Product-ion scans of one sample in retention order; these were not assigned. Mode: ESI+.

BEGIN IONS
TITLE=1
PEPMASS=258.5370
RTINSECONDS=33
97.988 12
100.016 18
101.002 26
102.089 31
114.036 27
118.030 53
124.004 15
127.016 19
142.016 31
151.028 18
160.029 50
169.995 23
178.036 28
179.017 62
188.020 81
189.022 13
197.030 13
197.991 64
206.020 22
216.003 90
234.012 100
252.024 15
END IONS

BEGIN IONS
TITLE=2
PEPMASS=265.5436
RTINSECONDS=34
114.036 36
118.028 44
142.021 20
143.958 15
152.000 19
160.034 43
161.966 39
178.032 23
179.014 36
185.969 25
186.026 31
187.004 17
188.016 31
195.029 50
197.991 45
203.972 27
206.025 16
216.002 64
231.015 16
234.014 100
248.026 23
258.010 18
END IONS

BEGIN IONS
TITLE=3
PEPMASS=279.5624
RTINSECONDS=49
98.973 13
100.018 10
102.089 13
107.048 24
128.055 12
134.023 15
140.010 12
147.089 100
156.033 11
174.045 17
184.028 12
192.057 23
193.031 25
194.026 12
202.037 71
211.044 12
212.006 63
217.988 10
220.032 15
230.018 72
248.028 80
266.037 12
END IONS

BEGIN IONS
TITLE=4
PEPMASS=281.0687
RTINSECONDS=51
91.052 12
98.973 40
102.087 12
112.985 13
116.982 26
117.052 15
133.054 10
135.028 11
147.089 100
173.011 13
174.046 23
191.022 12
193.030 21
202.047 22
212.004 17
220.027 10
230.019 37
233.033 11
247.102 10
248.023 35
272.028 24
275.036 12
END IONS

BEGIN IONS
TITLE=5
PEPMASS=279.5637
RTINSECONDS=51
98.974 7
102.090 16
107.051 12
117.060 7
118.023 6
130.005 6
134.028 6
140.017 15
147.092 100
148.091 14
157.051 7
174.054 6
179.980 7
192.050 6
194.006 6
202.040 20
211.067 10
215.994 7
229.094 6
230.021 13
248.023 21
249.045 6
END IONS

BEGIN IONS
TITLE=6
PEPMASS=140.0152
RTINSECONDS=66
94.987 12
96.042 16
97.011 8
109.051 7
110.987 98
112.008 9
112.996 9
122.004 34
122.985 9
138.057 4
140.014 100
END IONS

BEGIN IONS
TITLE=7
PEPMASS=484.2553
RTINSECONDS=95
109.098 3
119.047 5
136.075 14
164.069 4
165.058 2
178.085 5
182.082 19
183.090 2
206.085 3
224.093 12
225.110 16
226.109 3
242.114 2
262.134 20
270.132 3
271.140 11
279.121 3
280.148 5
281.138 25
282.143 3
283.153 100
284.153 14
END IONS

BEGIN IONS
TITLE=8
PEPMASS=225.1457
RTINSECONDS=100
91.049 16
95.083 18
96.071 4
105.070 18
106.072 8
107.083 20
108.088 5
109.099 100
110.105 13
117.061 7
119.079 24
120.087 4
125.068 8
129.072 5
133.101 9
134.096 6
135.108 7
145.093 8
161.136 6
162.134 4
163.116 6
207.140 3
END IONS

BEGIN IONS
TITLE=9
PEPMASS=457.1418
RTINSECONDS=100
149.095 1
195.087 2
262.135 4
271.138 2
283.153 22
284.154 2
372.118 3
384.087 2
386.134 1
396.117 1
397.120 1
399.104 3
400.111 2
414.125 3
415.125 6
416.127 3
424.135 1
429.147 1
440.134 1
442.129 4
443.129 1
457.141 100
END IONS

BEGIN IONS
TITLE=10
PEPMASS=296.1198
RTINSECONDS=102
119.077 5
135.062 21
147.119 6
165.023 21
194.051 8
195.054 7
197.041 15
199.038 6
200.098 7
212.057 7
214.110 18
215.098 7
220.069 6
230.059 5
231.075 10
245.070 12
246.081 100
247.085 12
260.100 13
263.089 35
264.090 7
278.109 10
END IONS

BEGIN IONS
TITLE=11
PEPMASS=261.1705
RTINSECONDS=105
91.050 53
93.066 40
95.083 62
97.058 15
105.067 70
107.080 44
109.098 100
110.101 15
117.066 24
119.083 83
120.084 17
129.068 16
130.069 16
132.081 13
133.097 34
135.116 22
145.103 27
147.077 15
161.130 23
163.114 30
164.111 14
179.159 12
END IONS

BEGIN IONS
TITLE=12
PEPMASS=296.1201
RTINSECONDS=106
93.065 19
105.069 23
107.081 32
118.028 14
119.085 14
123.119 16
135.066 31
136.072 13
147.110 21
165.020 39
194.046 24
197.038 21
214.101 14
216.093 15
221.160 14
233.076 13
246.080 100
247.084 17
248.084 22
260.094 28
263.086 30
278.112 15
END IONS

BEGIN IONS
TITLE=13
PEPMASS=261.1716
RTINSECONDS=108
91.050 77
93.065 53
95.083 68
105.068 96
107.081 55
109.099 96
111.077 11
117.070 24
119.084 100
120.085 13
121.089 11
123.081 13
130.076 9
131.082 10
133.099 36
135.113 16
143.083 13
145.097 34
146.104 9
147.087 11
161.132 23
163.108 27
END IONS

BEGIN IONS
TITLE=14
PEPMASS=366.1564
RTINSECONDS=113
113.057 2
124.038 20
125.043 3
134.029 2
195.076 6
196.059 100
197.065 8
198.065 2
217.084 2
233.083 2
265.092 2
267.098 3
293.079 2
294.133 12
295.132 2
307.097 3
312.144 6
313.155 2
366.155 46
END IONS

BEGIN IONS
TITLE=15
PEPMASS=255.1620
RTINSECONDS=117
91.050 88
93.069 94
95.083 54
97.062 19
105.068 78
107.083 67
109.091 28
111.080 16
117.068 23
119.084 100
121.097 62
123.113 46
127.073 12
131.084 25
133.101 55
135.080 13
143.083 17
145.095 12
151.111 16
159.115 36
177.126 17
221.151 17
END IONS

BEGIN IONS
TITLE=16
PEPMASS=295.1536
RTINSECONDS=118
91.051 6
93.068 5
105.066 5
107.086 8
109.095 8
117.067 4
119.079 9
121.097 4
130.100 4
131.081 4
142.064 4
145.101 7
148.051 4
153.062 8
178.087 4
195.059 4
196.065 5
213.081 6
223.076 5
226.077 4
261.149 9
295.153 100
END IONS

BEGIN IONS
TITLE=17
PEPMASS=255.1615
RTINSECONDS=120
91.051 79
92.053 16
93.067 54
94.070 11
95.080 40
105.067 69
107.083 50
108.087 13
111.079 13
117.066 28
119.084 100
121.098 48
122.103 16
123.114 39
128.063 12
129.066 11
131.084 29
133.099 29
145.096 15
147.113 31
149.131 15
219.140 25
END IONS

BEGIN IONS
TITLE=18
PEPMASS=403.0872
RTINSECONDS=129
139.021 7
163.035 6
165.035 3
179.035 11
181.032 56
182.043 9
183.030 4
184.046 4
205.034 13
206.040 3
223.044 100
224.051 12
225.043 4
268.109 5
269.063 4
294.081 3
311.079 7
341.085 3
343.063 7
367.064 3
384.096 4
385.075 7
END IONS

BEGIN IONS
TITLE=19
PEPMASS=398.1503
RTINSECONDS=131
182.050 78
206.081 9
223.131 10
231.074 12
248.096 32
249.100 8
252.081 9
253.088 16
263.078 7
266.110 100
267.108 29
280.075 6
290.166 8
291.105 26
292.117 7
295.094 6
319.096 17
321.105 9
337.111 32
339.104 6
380.152 28
396.193 8
END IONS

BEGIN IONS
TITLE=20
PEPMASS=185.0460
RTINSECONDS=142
92.994 90
94.000 14
95.011 16
95.090 4
107.086 3
108.062 7
109.101 3
110.008 4
120.990 81
123.002 7
125.021 15
128.055 3
139.006 18
141.024 5
153.017 100
154.022 5
185.049 4
END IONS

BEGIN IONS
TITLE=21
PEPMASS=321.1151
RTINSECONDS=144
237.092 7
247.075 6
248.083 23
249.082 6
259.076 9
260.084 9
261.090 8
263.075 21
264.077 5
265.087 8
266.094 4
273.092 5
275.073 9
276.078 20
277.098 5
278.094 6
279.102 10
281.118 4
290.096 4
291.103 100
292.105 26
305.117 6
END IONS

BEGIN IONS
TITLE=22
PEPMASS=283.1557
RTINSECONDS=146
109.069 6
123.064 8
131.086 5
148.061 45
149.067 22
153.055 8
166.071 11
179.036 8
181.038 7
196.065 100
197.069 62
198.062 42
208.070 7
209.063 6
219.065 8
245.089 7
246.088 19
262.115 13
263.112 15
264.110 8
265.139 14
280.126 7
END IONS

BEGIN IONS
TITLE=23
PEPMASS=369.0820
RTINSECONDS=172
157.095 14
163.038 68
164.039 11
217.048 53
218.057 7
225.163 8
253.080 7
263.079 6
279.092 8
290.057 8
291.064 15
292.088 6
295.101 11
308.068 25
309.076 44
310.078 10
318.118 11
323.093 100
324.094 18
336.076 10
337.081 7
351.080 27
END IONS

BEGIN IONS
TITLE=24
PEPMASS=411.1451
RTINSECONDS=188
121.063 19
174.067 5
185.059 11
261.094 6
262.101 5
265.122 5
275.109 11
279.104 100
280.107 21
291.103 10
293.119 18
303.103 44
304.107 10
306.089 5
314.096 12
315.099 7
317.112 13
321.114 35
322.116 9
329.118 23
330.114 6
357.114 10
END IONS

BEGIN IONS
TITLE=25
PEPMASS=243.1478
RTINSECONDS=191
113.058 100
114.060 10
213.104 4
214.112 13
215.113 2
243.147 5
END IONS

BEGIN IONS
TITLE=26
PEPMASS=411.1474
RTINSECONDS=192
121.063 18
185.061 11
261.094 6
265.120 5
275.109 13
278.097 6
279.105 100
280.107 18
291.103 10
293.119 20
303.105 51
304.108 11
306.091 5
314.096 14
315.100 6
317.119 14
321.115 39
322.115 10
329.119 24
330.115 5
357.113 9
363.124 6
END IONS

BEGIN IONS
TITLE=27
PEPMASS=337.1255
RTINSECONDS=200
120.055 3
163.039 4
247.077 4
248.085 14
249.086 2
259.077 4
260.084 8
261.091 3
263.104 4
275.105 7
276.080 37
277.084 8
291.104 100
292.105 22
293.110 3
304.075 6
305.080 3
307.093 6
319.097 21
320.101 5
322.088 4
337.123 3
END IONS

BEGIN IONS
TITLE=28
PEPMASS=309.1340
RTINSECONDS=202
119.090 6
130.076 8
157.099 6
187.150 8
198.082 6
202.073 7
224.092 9
235.083 13
237.104 7
245.191 6
247.074 9
251.077 7
261.077 7
264.079 100
265.085 42
266.091 13
271.211 9
275.072 10
276.082 10
289.130 6
293.085 15
307.099 38
END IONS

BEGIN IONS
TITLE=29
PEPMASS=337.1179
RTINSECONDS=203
163.039 10
247.074 6
248.085 13
259.075 8
260.081 6
261.092 6
276.080 27
277.086 18
278.089 8
288.074 8
289.084 11
291.101 100
292.103 22
293.114 9
304.073 6
305.077 6
306.087 8
317.080 7
319.097 10
320.094 6
334.078 11
335.089 5
END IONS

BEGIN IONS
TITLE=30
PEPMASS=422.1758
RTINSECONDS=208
248.084 16
260.143 8
277.116 10
287.108 62
288.112 11
291.103 56
292.104 14
303.102 10
305.121 11
319.091 8
328.062 11
330.081 13
333.118 13
335.075 13
343.079 25
344.094 10
345.107 10
361.088 23
364.133 13
365.144 10
404.157 11
422.177 100
END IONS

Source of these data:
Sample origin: Streptomyces sp. QL37
Mass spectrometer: microTOF LC
Preparation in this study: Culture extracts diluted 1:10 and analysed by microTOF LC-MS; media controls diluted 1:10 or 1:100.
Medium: minimal medium (MM)
Genotype: empty vector pSET152
Project: Streptomyces species QL37 standards
Tags: standards, pure compounds
